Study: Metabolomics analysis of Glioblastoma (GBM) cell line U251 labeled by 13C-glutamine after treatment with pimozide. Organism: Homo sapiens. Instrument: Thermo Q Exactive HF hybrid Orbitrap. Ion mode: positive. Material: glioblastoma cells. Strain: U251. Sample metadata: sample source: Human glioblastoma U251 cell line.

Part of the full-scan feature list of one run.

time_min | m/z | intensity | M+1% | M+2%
21.55 | 388.341 | 5.7e6 | 24 | 4
21.55 | 393.296 | 2.1e7 | 24 | 4
22.11 | 74.096 | 1.2e7 | 4 | -
22.11 | 102.127 | 8.7e6 | 6 | -
22.11 | 101.071 | 6.8e6 | 4 | -
22.11 | 124.087 | 6.5e6 | 7 | -
22.11 | 216.922 | 6.3e6 | - | -
22.11 | 80.948 | 4.4e6 | - | -
22.11 | 247.166 | 3.4e6 | 12 | -
22.11 | 218.919 | 2.0e6 | - | -
22.11 | 352.896 | 1.8e6 | - | -
22.11 | 171.149 | 1.8e6 | 8 | -
22.11 | 178.122 | 1.6e6 | 13 | -
22.11 | 420.884 | 1.6e6 | - | -
22.11 | 82.945 | 1.4e6 | - | -
22.11 | 138.091 | 1.3e6 | - | -
22.11 | 107.967 | 1.3e6 | - | -
22.12 | 144.982 | 5.0e7 | 4 | 45
22.12 | 90.976 | 2.5e7 | 1 | -
22.12 | 226.951 | 2.3e7 | 4 | -
22.12 | 156.138 | 2.2e7 | 10 | -
22.12 | 69.045 | 1.3e7 | 3 | -
22.12 | 122.096 | 1.1e7 | 8 | -
22.12 | 136.061 | 8.1e6 | 6 | -
22.12 | 103.955 | 8.0e6 | 2 | 46
22.12 | 158.964 | 7.1e6 | - | -
22.12 | 194.117 | 6.9e6 | 18 | -
22.12 | 118.086 | 5.7e6 | 6 | -
22.12 | 173.078 | 4.8e6 | 6 | -
22.12 | 362.925 | 4.2e6 | - | -
22.12 | 240.967 | 3.5e6 | - | -
22.12 | 121.966 | 3.4e6 | - | -
22.12 | 294.938 | 3.2e6 | - | -
22.12 | 217.104 | 3.1e6 | 10 | -
22.12 | 430.912 | 3.0e6 | - | -
22.12 | 136.112 | 2.8e6 | 11 | -
22.12 | 130.159 | 2.7e6 | 8 | -
22.12 | 125.071 | 2.6e6 | 7 | -
22.12 | 108.080 | 1.9e6 | - | -
22.12 | 224.128 | 1.7e6 | 13 | -
22.12 | 123.964 | 1.7e6 | - | -
22.12 | 376.941 | 1.7e6 | - | -
22.12 | 104.992 | 1.5e6 | - | -
22.12 | 498.901 | 1.5e6 | - | -
22.12 | 172.979 | 1.4e6 | - | -
22.12 | 123.080 | 1.3e6 | - | -
22.12 | 308.954 | 1.2e6 | - | -
22.12 | 64.016 | 3.6e6 | - | -
22.12 | 320.909 | 3.2e6 | - | -
22.12 | 306.894 | 3.0e6 | - | -
22.12 | 266.938 | 2.2e6 | - | -
22.12 | 238.907 | 1.8e6 | - | -
22.12 | 388.897 | 1.6e6 | 23 | 40
22.12 | 254.918 | 1.5e6 | - | -
22.12 | 322.904 | 1.3e6 | - | -
22.12 | 252.922 | 3.9e6 | - | -
22.12 | 111.020 | 3.3e7 | - | -
22.12 | 115.964 | 1.4e7 | 2 | 38
22.12 | 101.508 | 3.3e6 | - | -
22.12 | 138.980 | 2.2e6 | - | -
22.12 | 113.016 | 2.0e6 | - | -
22.12 | 100.011 | 1.7e6 | - | -
22.12 | 101.011 | 1.3e6 | - | -
22.12 | 112.519 | 1.3e6 | - | -
22.12 | 99.512 | 5.5e7 | - | -
22.12 | 199.001 | 2.7e7 | 6 | 40
22.12 | 100.510 | 2.2e7 | - | -
22.12 | 108.517 | 1.8e7 | 4 | 5
22.12 | 157.974 | 1.5e7 | 3 | 39
22.12 | 184.985 | 1.4e7 | 5 | 37
22.12 | 112.018 | 1.3e7 | - | -
22.12 | 109.515 | 7.6e6 | - | -
22.12 | 98.961 | 6.6e6 | 2 | 38
22.12 | 116.972 | 5.8e6 | - | -
22.12 | 175.985 | 5.7e6 | 5 | 39
22.12 | 165.991 | 4.6e6 | 4 | 37
22.12 | 100.014 | 3.3e6 | - | -
22.12 | 143.959 | 2.9e6 | - | -
22.12 | 90.507 | 2.9e6 | - | -
22.12 | 111.522 | 2.8e6 | - | -
22.12 | 140.996 | 2.6e6 | - | -
22.12 | 120.025 | 2.5e6 | - | -
22.12 | 118.967 | 2.3e6 | - | -
22.12 | 207.017 | 2.0e6 | - | -
22.12 | 88.004 | 1.9e6 | - | -
22.12 | 184.001 | 1.8e6 | - | -
22.12 | 161.968 | 1.4e6 | - | -
22.12 | 91.504 | 1.3e6 | - | -
22.13 | 139.988 | 1.7e7 | 3 | 38
22.13 | 98.013 | 3.5e6 | - | -
22.13 | 202.994 | 1.6e6 | - | -
22.13 | 154.977 | 1.4e6 | - | -
22.13 | 223.988 | 2.1e6 | 15 | -
22.13 | 97.009 | 1.4e6 | - | -
22.13 | 98.512 | 5.1e6 | - | -
22.13 | 61.028 | 1.4e6 | - | -
22.45 | 144.982 | 2.9e6 | - | -
22.45 | 146.980 | 1.3e6 | - | -
22.58 | 214.987 | 2.1e6 | - | -
22.59 | 197.001 | 6.1e6 | 7 | -
22.67 | 113.963 | 3.1e6 | - | -
22.75 | 155.974 | 1.2e7 | 4 | -
22.75 | 173.984 | 4.4e6 | - | -
22.75 | 141.958 | 3.9e6 | - | -
22.77 | 182.985 | 4.1e6 | 6 | -
